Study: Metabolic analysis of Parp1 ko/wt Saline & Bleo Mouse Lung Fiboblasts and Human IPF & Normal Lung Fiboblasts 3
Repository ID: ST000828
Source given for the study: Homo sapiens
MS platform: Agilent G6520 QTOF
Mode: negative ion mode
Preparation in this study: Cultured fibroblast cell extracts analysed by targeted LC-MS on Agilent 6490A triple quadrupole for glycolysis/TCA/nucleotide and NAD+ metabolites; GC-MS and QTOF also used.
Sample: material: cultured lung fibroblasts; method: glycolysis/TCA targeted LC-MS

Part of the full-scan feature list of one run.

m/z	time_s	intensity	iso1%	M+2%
369.301	249	8.1e2	-	-
386.821	249	6.6e2	-	-
465.305	250	9.1e2	-	-
342.160	250	8.6e2	-	-
228.065	250	8.4e2	-	-
910.553	250	7.4e2	-	-
759.512	250	7.4e2	-	-
499.359	251	8.6e2	-	-
340.201	251	5.8e2	-	-
384.306	251	5.6e2	-	-
507.297	252	1.6e3	-	-
356.262	252	1.0e3	-	-
305.019	252	9.3e2	-	-
309.165	252	6.7e2	-	-
355.265	253	1.6e3	-	-
312.295	253	1.4e3	-	-
279.158	253	8.0e2	-	-
244.066	253	7.6e2	-	-
380.251	254	7.2e2	-	-
367.231	255	1.3e3	-	-
149.045	255	8.9e2	-	-
499.365	255	7.4e2	-	-
131.033	256	1.3e3	-	-
321.230	256	9.7e2	-	-
377.238	256	7.3e2	-	-
509.321	257	1.4e3	-	-
364.212	257	7.8e2	-	-
298.281	257	7.7e2	-	-
356.176	257	7.7e2	-	-
1005.009	257	6.4e2	-	-
225.077	257	6.1e2	-	-
340.988	257	6.0e2	-	-
299.001	258	7.6e2	-	-
223.021	258	7.5e2	-	-
228.064	258	6.6e2	-	-
293.245	258	6.4e2	-	-
511.324	258	6.3e2	-	-
367.348	258	5.7e2	-	-
968.994	258	5.6e2	-	-
295.262	259	1.3e3	-	-
317.222	259	9.1e2	-	-
153.040	259	8.3e2	-	-
465.311	259	7.6e2	-	-
858.976	259	6.1e2	-	-
381.241	260	6.0e2	-	-
310.278	261	1.4e3	-	-
235.180	261	1.2e3	-	-
693.970	261	9.9e2	-	-
150.933	261	9.3e2	-	-
388.822	261	6.5e2	-	-
321.226	262	1.2e3	-	-
508.298	262	8.2e2	-	-
244.062	262	7.7e2	-	-
860.540	262	7.3e2	-	-
309.169	262	6.5e2	-	-
249.153	264	9.3e2	-	-
907.538	264	7.9e2	-	-
327.395	264	6.7e2	-	-
325.297	264	6.4e2	-	-
884.005	265	9.8e2	-	-
298.278	265	8.6e2	-	-
959.488	265	7.5e2	-	-
944.503	265	6.3e2	91	-
279.161	265	5.6e2	-	-
1176.235	266	9.2e2	43	-
149.043	266	9.1e2	-	-
365.134	266	8.0e2	-	-
339.317	266	7.3e2	-	-
462.313	266	7.1e2	-	-
828.984	266	6.2e2	-	-
1031.015	267	8.8e2	-	-
459.297	267	6.5e2	-	-
869.529	268	7.3e2	58	-
183.009	268	6.7e2	-	-
107.032	268	5.5e2	-	-
910.550	269	1.2e3	-	-
481.293	269	1.0e3	-	-
299.141	269	9.0e2	-	-
286.266	269	8.3e2	-	-
242.176	269	7.7e2	-	-
899.561	269	6.6e2	-	-
321.231	270	1.1e3	-	-
882.521	270	8.2e2	-	-
436.301	270	7.5e2	-	-
352.222	270	7.4e2	-	-
177.038	270	7.3e2	-	-
166.050	270	7.1e2	-	-
750.531	270	6.1e2	-	-
897.546	271	7.1e2	-	-
209.079	271	6.9e2	-	-
969.005	271	6.6e2	-	-
345.248	271	6.0e2	-	-
481.961	271	5.7e2	-	-
944.513	271	5.5e2	-	-
313.175	272	6.4e2	-	-
469.943	272	5.5e2	-	-
347.010	273	9.1e2	-	-
228.064	273	6.7e2	-	-
90.027	273	6.0e2	-	-
881.515	274	1.3e3	-	-
187.097	274	1.2e3	-	-
715.972	274	8.7e2	-	-
271.086	274	8.3e2	-	-
999.016	274	8.3e2	-	-
603.957	274	8.2e2	-	-
151.053	274	7.3e2	-	-
771.517	274	5.7e2	-	-
337.202	275	1.4e3	-	-
943.505	275	9.8e2	-	-
365.138	275	6.5e2	-	-
146.082	275	6.3e2	-	-
223.024	276	6.0e2	-	-
386.822	276	5.6e2	-	-
835.525	277	8.5e2	-	-
253.363	277	5.5e2	-	-
388.828	278	7.9e2	-	-
258.239	278	6.4e2	-	-
345.239	278	5.5e2	-	-
244.064	279	1.1e3	-	-
483.290	279	1.0e3	-	-
863.561	279	8.1e2	-	-
387.019	279	8.1e2	-	-
226.072	279	6.3e2	-	-
152.932	279	6.3e2	-	-
860.534	280	1.2e3	-	-
219.037	280	6.9e2	-	-
279.383	280	6.3e2	-	-
342.160	281	1.2e3	-	-
188.045	281	1.1e3	-	-
291.214	281	6.6e2	-	-
1051.086	281	6.0e2	-	-
297.145	282	1.2e3	-	-
256.378	282	9.5e2	-	-
337.209	282	8.6e2	-	-
299.134	282	8.6e2	-	-
154.947	282	7.0e2	-	-
899.555	282	6.9e2	-	-
883.997	282	6.4e2	-	-
201.034	282	6.1e2	-	-
278.219	283	9.5e2	-	-
531.278	283	7.3e2	-	-
356.173	284	9.7e2	-	-
959.475	284	8.8e2	52	53
299.000	284	8.8e2	-	-
390.825	284	7.0e2	-	-
326.185	284	5.8e2	-	-
285.264	286	1.4e3	-	-
230.992	286	9.7e2	-	-
341.191	286	7.9e2	-	-
243.198	288	8.2e2	-	-
172.957	289	1.1e3	-	-
388.822	289	7.9e2	-	-
603.960	289	7.3e2	-	-
511.305	289	7.2e2	-	-
836.535	289	6.7e2	-	-
347.012	289	5.8e2	-	-
265.146	290	1.0e3	-	-
715.976	290	8.0e2	-	-
999.014	290	7.0e2	-	-
225.080	290	5.6e2	-	-
188.037	291	1.0e3	-	-
766.532	291	7.1e2	-	-
94.923	291	6.0e2	-	-
249.034	292	1.4e3	-	-
225.182	292	1.2e3	-	-
367.105	292	8.8e2	-	-
335.225	292	5.9e2	-	-
507.278	293	8.2e2	-	-
151.053	293	7.8e2	-	-
776.546	293	7.8e2	-	-
884.013	293	6.4e2	-	-
558.290	293	5.6e2	-	-
239.202	294	8.9e2	-	-
239.124	295	1.4e3	-	-
270.246	295	7.5e2	-	-
146.081	295	7.0e2	-	-
298.247	295	6.5e2	-	-
424.788	295	5.6e2	-	-
835.531	296	1.1e3	-	-
259.094	296	8.0e2	-	-
187.097	297	7.2e2	-	-
511.300	297	6.3e2	-	-
757.978	297	6.1e2	-	-
447.132	298	1.2e3	-	-
143.032	298	7.9e2	-	-
230.989	298	6.1e2	-	-
166.050	299	7.3e2	-	-
481.963	299	6.3e2	-	-
1006.973	299	5.5e2	-	-
294.117	301	7.0e2	-	-
347.009	301	6.9e2	-	-
143.036	301	6.6e2	-	-
559.298	301	5.7e2	-	-
259.099	302	5.8e2	-	-
357.929	303	8.6e2	-	-
225.184	304	1.2e3	-	-
243.199	304	1.1e3	-	-
483.272	304	7.8e2	-	-
248.045	304	5.6e2	-	-
235.178	305	1.2e3	-	-
